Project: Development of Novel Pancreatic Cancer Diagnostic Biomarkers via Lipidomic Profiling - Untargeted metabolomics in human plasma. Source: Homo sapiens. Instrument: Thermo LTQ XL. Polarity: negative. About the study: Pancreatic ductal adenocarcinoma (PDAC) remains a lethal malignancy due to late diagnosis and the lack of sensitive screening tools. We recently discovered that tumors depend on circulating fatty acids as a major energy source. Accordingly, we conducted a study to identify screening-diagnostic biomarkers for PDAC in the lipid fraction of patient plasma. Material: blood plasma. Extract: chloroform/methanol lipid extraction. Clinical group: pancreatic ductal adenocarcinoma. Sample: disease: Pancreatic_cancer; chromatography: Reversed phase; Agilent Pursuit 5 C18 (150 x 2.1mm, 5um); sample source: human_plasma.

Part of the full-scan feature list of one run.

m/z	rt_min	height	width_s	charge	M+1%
89.024	0.63	7.6e4	8	-	-
132.867	0.76	5.6e4	4	-	-
89.024	0.83	5.0e4	13	-	-
104.954	1.02	1.6e5	2	-	-
160.842	1.04	6.8e5	3	-	-
162.839	1.04	6.4e5	3	-	-
197.807	1.04	2.8e5	3	-	-
164.836	1.04	2.0e5	3	-	-
94.925	1.09	1.0e6	8	-	-
150.886	1.09	8.7e5	5	-	-
152.883	1.09	8.6e5	5	-	-
154.880	1.09	2.8e5	3	-	-
215.032	1.09	3.5e6	10	-	-
217.029	1.09	1.1e6	9	-	-
268.800	1.09	7.1e5	4	-	-
210.842	1.09	5.3e5	4	-	-
270.797	1.09	4.5e5	4	-	-
266.803	1.09	4.4e5	5	-	-
208.845	1.09	4.1e5	5	-	-
212.839	1.09	2.5e5	4	-	-
160.915	1.11	3.3e5	8	-	-
218.873	1.11	2.7e5	6	-	-
278.829	1.11	2.3e5	4	-	-
225.061	1.12	1.1e6	12	-	-
162.912	1.12	2.2e5	4	-	-
220.870	1.13	2.6e5	6	-	-
179.056	1.14	1.3e6	12	-	-
92.928	1.14	9.6e5	8	-	-
269.087	1.14	2.9e5	14	-	-
145.019	1.15	3.5e5	15	-	-
228.902	1.16	3.1e5	11	-	-
230.899	1.17	2.0e5	9	-	-
102.957	1.21	1.6e6	11	-	-
104.954	1.21	5.7e5	12	-	-
89.024	1.21	3.0e5	9	-	-
209.066	1.21	2.1e5	9	-	-
296.889	1.21	1.7e5	7	-	-
112.985	1.22	2.5e6	9	-	-
170.944	1.22	3.8e5	11	-	-
180.972	1.25	5.1e5	7	-	-
238.931	1.25	4.4e5	9	-	-
248.959	1.25	4.2e5	5	-	-
128.959	1.25	2.4e5	7	-	-
306.918	1.25	2.1e5	3	-	-
157.011	1.26	3.4e5	8	-	-
160.915	1.30	1.4e5	4	-	-
146.983	1.31	2.8e5	7	-	-
103.040	1.31	1.7e5	2	-	-
218.873	1.32	1.2e5	3	-	-
210.842	1.34	1.5e5	21	-	-
268.800	1.35	1.6e5	24	-	-
208.844	1.35	1.1e5	14	-	-
108.902	1.35	8.6e4	4	-	-
367.157	1.38	7.6e5	3	1	18
160.842	1.44	1.3e6	31	-	-
162.839	1.44	1.2e6	32	-	-
164.836	1.44	3.9e5	29	-	-
150.886	1.44	2.8e5	22	-	-
152.883	1.44	2.8e5	22	-	-
199.804	1.44	2.4e5	32	-	-
369.172	1.44	2.1e5	9	-	-
397.177	1.50	1.5e5	4	-	-
197.807	1.54	4.7e5	32	-	-
195.810	1.60	3.6e5	32	-	-
420.249	1.77	1.9e6	9	1	23
410.220	1.77	1.8e6	14	1	23
374.243	1.77	2.7e5	9	-	-
239.092	1.82	2.3e5	8	-	-
152.883	1.94	1.3e5	20	-	-
257.818	1.94	1.3e5	15	-	-
168.989	1.95	1.6e5	143	-	-
164.855	1.95	1.5e5	5	-	-
219.844	1.95	1.4e5	15	-	-
164.927	1.95	1.2e5	8	-	-
255.821	1.95	1.2e5	15	-	-
221.842	1.95	9.2e4	8	-	-
329.151	2.07	1.6e5	9	-	-
421.221	2.07	9.4e4	24	-	-
293.174	2.09	5.4e5	9	1	19
351.133	2.09	7.1e4	4	-	-
191.107	2.10	2.3e5	8	-	-
160.915	2.23	8.0e4	28	-	-
411.193	2.24	1.4e5	30	-	-
164.927	2.24	1.3e5	44	-	-
170.944	2.39	1.7e5	61	-	-
228.902	2.39	1.1e5	50	-	-
154.974	2.39	7.4e4	51	-	-
230.899	2.39	7.3e4	39	-	-
232.914	2.39	7.0e4	40	-	-
393.181	2.39	6.7e4	8	-	-
104.954	2.44	1.7e5	80	-	-
267.122	2.51	6.9e4	5	-	-
335.221	2.61	7.6e4	18	-	-
265.147	2.64	5.1e4	6	-	-
112.985	2.74	1.3e6	88	-	-
212.978	2.74	2.9e5	98	-	-
91.004	2.74	2.1e5	3	-	-
174.955	2.74	1.9e5	71	-	-
238.931	2.74	1.7e5	58	-	-
233.154	2.74	9.8e4	5	-	-
242.942	2.74	8.9e4	54	-	-
162.982	2.74	5.9e4	8	-	-
240.928	2.74	5.4e4	33	-	-
377.187	2.75	4.7e4	6	-	-
180.972	2.88	2.4e5	90	-	-
306.918	2.88	9.3e4	51	-	-
395.197	2.92	8.0e4	8	-	-
405.227	2.95	9.3e4	6	-	-
311.167	2.97	7.0e4	14	-	-
391.295	3.14	4.3e6	7	1	26
427.271	3.14	6.9e5	6	1	23
459.282	3.14	3.3e5	7	1	23
449.253	3.15	1.7e5	7	-	-
395.197	3.19	3.0e5	8	-	-
397.195	3.20	8.7e4	6	-	-
405.226	3.22	2.2e5	7	-	-
325.182	3.22	8.5e4	12	-	-
396.201	3.22	6.3e4	4	-	-
293.211	3.23	1.9e5	7	-	-
104.954	3.23	7.1e4	21	-	-
295.226	3.25	2.4e5	7	-	-
311.221	3.25	1.7e5	7	-	-
250.144	3.27	4.5e5	6	1	15
343.226	3.32	3.5e5	15	1	24
411.213	3.33	5.9e4	8	-	-
317.211	3.34	1.5e5	24	-	-
407.144	3.34	5.2e4	3	-	-
323.170	3.38	2.0e5	6	-	-
313.141	3.38	1.3e5	5	-	-
277.165	3.38	5.3e4	3	-	-
339.198	3.43	9.4e4	11	-	-
297.242	3.45	5.9e4	5	-	-
316.946	3.46	1.1e5	64	-	-
306.918	3.46	5.9e4	17	-	-
345.242	3.48	1.0e5	6	-	-
91.004	3.48	5.8e4	7	-	-
154.974	3.48	4.4e4	14	-	-
248.959	3.50	2.3e5	75	-	-
321.241	3.50	7.6e4	6	-	-
485.280	3.50	6.3e4	11	-	-
313.237	3.50	5.2e4	5	-	-
512.297	3.57	2.6e5	5	1	23
586.312	3.58	2.4e5	5	1	31
498.260	3.59	5.9e4	4	-	-
562.312	3.62	5.4e4	5	-	-
319.226	3.63	6.0e5	5	1	22
387.214	3.64	9.4e4	5	-	-
170.944	3.64	3.2e4	3	-	-
306.918	3.64	3.2e4	3	-	-
413.164	3.67	4.5e4	3	-	-
317.211	3.68	2.1e5	5	1	19
473.281	3.71	1.8e5	5	1	28
378.240	3.71	5.4e4	4	-	-
157.011	3.71	3.5e4	17	-	-
538.313	3.72	3.8e5	5	1	25
343.226	3.72	7.5e4	5	-	-
341.211	3.75	1.3e5	5	-	-
249.148	3.78	8.4e4	5	-	-
364.259	3.79	9.5e4	5	-	-
612.328	3.82	2.4e5	5	1	32
349.240	3.83	1.2e5	5	-	-
588.327	3.84	3.6e5	6	1	33
524.275	3.84	3.1e5	5	1	30
526.312	3.84	6.4e4	4	-	-
599.317	3.84	5.7e4	5	-	-
500.275	3.87	1.9e5	5	1	25
564.328	3.88	1.6e6	5	1	30
554.300	3.88	7.1e4	5	-	-
295.226	3.88	5.4e4	4	-	-
218.971	3.88	3.6e4	12	-	-
632.315	3.90	5.6e4	5	-	-
476.276	3.91	3.2e5	5	1	24
608.315	3.96	6.5e4	9	-	-
614.343	3.97	3.9e4	4	-	-
379.232	3.98	9.8e4	4	-	-
248.959	4.00	9.3e4	7	-	-
157.011	4.00	4.2e4	7	-	-
345.241	4.00	4.0e4	2	-	-
590.343	4.03	1.2e5	4	1	34
566.343	4.05	8.5e4	5	-	-
530.299	4.06	1.1e5	8	-	-
271.227	4.06	6.7e4	5	-	-
532.296	4.06	3.1e4	6	-	-
540.328	4.09	4.3e6	7	1	28
154.974	4.09	5.6e4	10	-	-
128.974	4.09	4.1e4	3	-	-
452.276	4.10	3.8e5	5	1	23
480.307	4.10	7.0e4	7	-	-
102.975	4.10	6.7e4	3	-	-
110.984	4.10	3.2e4	4	-	-
531.303	4.11	2.7e4	7	-	-
218.971	4.14	3.4e4	5	-	-
383.247	4.14	2.9e4	4	-	-
172.966	4.14	2.5e4	3	-	-
297.242	4.17	1.1e5	5	-	-
566.343	4.18	1.3e6	5	1	29
478.292	4.18	1.3e5	5	1	26
556.314	4.19	5.3e4	4	-	-
634.330	4.20	4.8e4	4	-	-
301.216	4.22	4.4e5	4	1	22
